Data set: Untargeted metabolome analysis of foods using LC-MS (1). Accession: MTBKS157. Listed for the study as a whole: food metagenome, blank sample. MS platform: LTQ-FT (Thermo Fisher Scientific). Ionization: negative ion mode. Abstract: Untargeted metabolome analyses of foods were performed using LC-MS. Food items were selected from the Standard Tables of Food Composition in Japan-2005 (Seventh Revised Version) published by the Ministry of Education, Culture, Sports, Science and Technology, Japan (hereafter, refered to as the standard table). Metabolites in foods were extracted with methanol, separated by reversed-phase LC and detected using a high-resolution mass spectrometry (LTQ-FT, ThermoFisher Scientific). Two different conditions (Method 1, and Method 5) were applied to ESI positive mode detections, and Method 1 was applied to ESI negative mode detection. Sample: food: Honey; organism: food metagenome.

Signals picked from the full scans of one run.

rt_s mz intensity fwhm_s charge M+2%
572 540.858 8.0e3 15 - -
572 483.720 8.0e3 25 - -
572 841.118 7.8e3 19 - -
572 438.861 7.7e3 25 - -
572 482.099 7.7e3 23 - -
572 894.739 7.6e3 15 - -
572 1166.663 7.1e3 19 - -
572 674.479 7.0e3 21 - -
572 483.070 7.0e3 23 - -
572 568.816 6.9e3 23 - -
572 606.833 6.8e3 17 - -
572 1150.686 6.8e3 19 - -
572 1008.713 6.7e3 19 - -
572 768.812 6.7e3 17 2 -
572 480.488 6.6e3 23 - -
572 1013.744 6.5e3 13 1 -
572 561.630 6.4e3 25 - -
572 840.135 6.3e3 23 - -
572 572.848 6.3e3 15 - -
572 449.843 6.2e3 21 - -
572 450.503 6.2e3 23 - -
572 875.802 6.1e3 15 - -
572 914.743 6.0e3 17 2 -
574 694.778 3.5e4 21 1 -
574 906.755 3.2e4 21 1 55
574 748.807 2.4e4 19 1 40
574 690.527 2.2e4 17 - -
574 650.806 2.2e4 17 1 21
574 890.778 2.2e4 17 1 53
574 964.817 2.0e4 25 - -
574 750.199 1.9e4 23 - -
574 562.949 1.9e4 23 - -
574 562.069 1.8e4 25 - -
574 517.714 1.7e4 23 - -
574 519.209 1.7e4 25 1 -
574 747.082 1.6e4 23 - -
574 682.793 1.5e4 15 - -
574 959.668 1.4e4 23 - -
574 677.018 1.4e4 23 - -
574 563.821 1.4e4 17 - -
574 552.420 1.3e4 17 - -
574 748.637 1.3e4 23 - -
574 424.942 1.1e4 21 - -
574 422.883 1.1e4 25 - -
574 394.589 1.0e4 27 - -
574 597.846 9.8e3 17 - -
574 547.844 9.5e3 17 - -
574 638.823 8.7e3 19 - -
574 613.688 8.7e3 23 - -
574 1167.663 8.6e3 11 1 -
574 1151.686 8.6e3 15 1 -
574 615.789 8.4e3 23 - -
574 460.354 8.3e3 19 - -
574 727.800 8.3e3 17 1 -
574 778.301 8.1e3 17 - -
574 518.834 7.7e3 23 - -
574 784.789 7.4e3 19 2 -
574 1136.708 7.3e3 15 - -
574 966.113 7.2e3 25 - -
574 1021.233 6.8e3 11 - -
574 841.777 6.7e3 17 2 -
574 845.071 6.6e3 23 - -
574 712.324 6.5e3 17 2 -
574 579.798 6.3e3 14 - -
574 1096.195 6.3e3 19 - -
574 807.753 6.2e3 10 - -
574 876.799 6.0e3 21 - -
576 613.790 2.0e4 23 - -
576 824.732 1.3e4 21 - -
576 964.744 8.1e3 21 - -
576 1353.982 7.6e3 25 - -
576 418.885 7.6e3 17 - -
576 850.268 7.5e3 17 - -
576 1343.863 6.5e3 17 - -
578 690.536 1.4e4 10 - -
578 552.439 9.1e3 17 - -
578 424.953 8.1e3 17 - -
586 690.494 8.2e3 12 - -
591 657.274 2.6e4 23 1 -
591 495.225 1.8e4 28 1 -
591 988.316 1.6e4 16 1 16
591 748.311 1.2e4 19 - -
591 1196.367 7.0e3 16 1 26
594 872.272 3.9e4 16 1 11
594 1034.319 2.4e4 16 1 12
594 794.315 6.2e3 13 1 -
597 586.263 7.0e3 19 - -
600 710.225 1.7e4 18 1 -
600 826.269 1.2e4 16 1 -
600 1408.411 9.1e3 25 2 -
600 1431.413 6.4e3 13 2 -
602 1246.367 2.8e4 33 2 -
602 1327.389 2.2e4 22 2 -
602 1304.388 1.5e4 20 2 -
602 1350.392 9.1e3 17 2 -
602 690.487 8.3e3 16 - -
605 1189.349 1.9e4 27 - -
607 632.162 2.3e4 16 2 -
607 793.296 1.5e4 19 1 11
607 1269.370 1.3e4 30 2 -
